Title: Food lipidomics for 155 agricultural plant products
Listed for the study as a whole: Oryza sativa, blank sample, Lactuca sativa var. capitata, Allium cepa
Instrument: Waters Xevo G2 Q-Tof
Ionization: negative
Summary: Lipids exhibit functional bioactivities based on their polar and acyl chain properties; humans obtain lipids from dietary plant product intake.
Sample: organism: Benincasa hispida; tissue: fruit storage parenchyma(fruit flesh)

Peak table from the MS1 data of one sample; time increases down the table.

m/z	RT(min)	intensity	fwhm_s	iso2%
322.709	7.32	3.0e2	2	-
162.890	7.32	2.9e2	2	-
322.716	7.33	4.4e2	5	-
199.803	7.33	3.6e2	2	-
130.040	7.33	1.6e2	4	-
299.200	7.33	4.7e2	1	-
693.452	7.33	2.7e2	3	-
101.933	7.33	1.9e2	3	-
756.433	7.33	1.6e2	5	-
669.436	7.34	2.5e2	1	-
257.824	7.34	2.6e2	2	-
127.050	7.34	2.2e2	2	-
243.901	7.35	4.0e2	3	-
134.035	7.35	2.9e2	2	-
255.821	7.35	2.8e2	4	-
324.713	7.36	3.0e2	2	-
123.057	7.36	2.7e2	12	-
1449.987	7.36	1.9e2	3	-
695.469	7.36	4.0e2	1	-
159.975	7.36	3.1e2	3	-
107.025	7.36	2.2e2	2	-
672.461	7.37	2.8e2	3	-
106.045	7.38	3.4e2	1	-
146.968	7.38	2.9e2	4	-
693.437	7.38	2.2e2	2	-
125.037	7.38	1.8e2	1	-
245.897	7.38	1.6e2	3	-
124.051	7.39	2.6e2	3	-
320.717	7.39	3.6e2	4	-
299.205	7.39	4.5e2	4	-
870.627	7.39	1.9e2	2	-
261.898	7.40	2.2e2	2	-
106.041	7.40	2.2e2	4	-
136.056	7.40	1.8e2	7	-
221.842	7.40	3.3e2	2	-
144.882	7.40	3.3e2	9	-
257.823	7.40	2.1e2	2	-
134.897	7.40	1.7e2	2	-
674.492	7.41	2.3e2	1	-
148.050	7.41	2.1e2	2	-
695.471	7.41	4.5e2	6	-
671.466	7.42	5.3e2	5	-
299.200	7.42	3.1e2	2	-
160.845	7.42	2.2e2	2	-
931.730	7.43	3.0e2	2	-
159.981	7.43	2.3e2	2	-
121.042	7.43	1.8e2	2	-
101.935	7.43	1.7e2	2	-
255.824	7.44	1.8e2	2	-
322.719	7.44	3.2e2	6	-
941.745	7.44	2.7e2	2	-
320.722	7.44	3.3e2	2	-
137.040	7.45	2.0e2	3	-
697.480	7.46	2.5e2	2	-
136.050	7.46	2.0e2	3	-
120.058	7.46	1.8e2	2	-
1312.983	7.47	2.0e2	2	-
124.052	7.47	2.0e2	1	-
693.451	7.47	4.7e2	2	-
144.878	7.47	4.5e2	2	-
106.043	7.48	2.7e2	3	-
221.848	7.48	2.2e2	2	-
322.713	7.48	4.0e2	3	-
257.823	7.48	1.8e2	6	-
670.459	7.49	1.9e2	2	-
219.846	7.49	4.9e2	3	-
255.826	7.49	3.3e2	2	-
756.481	7.49	1.7e2	2	-
134.036	7.49	5.3e2	2	-
1312.956	7.49	1.8e2	2	-
146.967	7.50	4.0e2	2	-
694.454	7.51	1.7e2	3	-
299.202	7.51	5.4e2	2	-
673.478	7.51	1.8e2	3	-
139.009	7.54	3.3e2	2	-
944.774	7.54	1.8e2	4	-
257.817	7.54	1.7e2	2	-
195.813	7.54	5.4e2	1	-
221.845	7.54	3.8e2	5	-
669.454	7.55	3.5e2	1	-
324.716	7.55	1.8e2	4	-
322.714	7.56	2.9e2	3	-
124.054	7.56	1.8e2	5	-
299.207	7.57	4.8e2	2	-
144.883	7.57	4.5e2	4	-
671.480	7.57	4.4e2	2	-
320.722	7.57	3.5e2	3	-
159.975	7.57	2.6e2	2	-
134.894	7.57	2.6e2	2	-
243.954	7.57	2.3e2	1	-
110.035	7.57	2.1e2	2	-
162.839	7.57	2.1e2	2	-
142.883	7.57	2.7e2	2	-
148.053	7.57	2.4e2	3	-
136.054	7.58	2.4e2	5	-
199.805	7.59	4.4e2	6	-
134.041	7.59	1.7e2	2	-
231.935	7.59	1.6e2	3	-
106.042	7.59	2.7e2	3	-
164.839	7.59	1.6e2	1	-
